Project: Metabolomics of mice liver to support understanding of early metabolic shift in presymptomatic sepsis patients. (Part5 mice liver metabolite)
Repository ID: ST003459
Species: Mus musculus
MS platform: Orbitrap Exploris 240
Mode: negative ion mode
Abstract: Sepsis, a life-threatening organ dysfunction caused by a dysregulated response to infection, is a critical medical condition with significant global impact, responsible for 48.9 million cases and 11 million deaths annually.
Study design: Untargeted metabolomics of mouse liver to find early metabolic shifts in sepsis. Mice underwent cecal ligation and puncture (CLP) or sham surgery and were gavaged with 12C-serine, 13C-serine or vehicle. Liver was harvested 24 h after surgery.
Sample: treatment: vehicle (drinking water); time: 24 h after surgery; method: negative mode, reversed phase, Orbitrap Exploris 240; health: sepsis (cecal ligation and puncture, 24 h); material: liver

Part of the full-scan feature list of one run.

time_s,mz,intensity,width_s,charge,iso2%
90,382.921,7.6e4,3,-,-
90,119.035,6.6e4,5,-,-
90,149.045,4.4e4,4,-,-
90,348.941,4.3e4,3,-,-
91,209.834,1.8e5,4,-,-
91,187.874,1.8e5,3,-,-
91,238.875,1.5e5,4,-,-
91,189.871,1.1e5,4,-,-
91,148.879,1.0e5,4,-,-
91,228.846,1.0e5,3,-,-
91,123.878,8.4e4,4,-,-
91,213.873,8.4e4,4,-,-
91,215.905,7.8e4,5,-,-
91,143.884,7.6e4,3,-,-
91,230.843,6.8e4,3,-,-
91,165.844,6.8e4,4,-,-
91,119.908,6.7e4,5,-,-
91,220.909,6.7e4,4,-,-
91,210.879,6.5e4,3,-,-
91,271.895,6.3e4,4,-,-
91,283.856,5.8e4,3,-,-
91,145.881,4.8e4,4,-,-
91,367.954,4.7e4,3,-,-
91,217.902,4.4e4,5,-,-
91,285.853,4.2e4,3,-,-
91,242.888,4.1e4,3,-,-
91,273.892,4.1e4,4,-,-
92,129.936,2.0e5,4,-,-
92,173.926,9.1e4,4,-,-
92,133.907,8.4e4,6,-,-
92,85.947,6.0e4,4,-,-
92,203.844,3.7e4,5,-,-
92,170.941,1.9e5,27,-,-
92,232.931,1.9e5,3,-,-
92,154.947,1.1e5,26,-,-
92,142.051,7.7e4,2,-,-
92,143.952,7.3e4,6,-,-
92,185.947,6.8e4,3,-,-
92,157.931,6.4e4,3,-,-
92,200.933,4.8e4,29,-,-
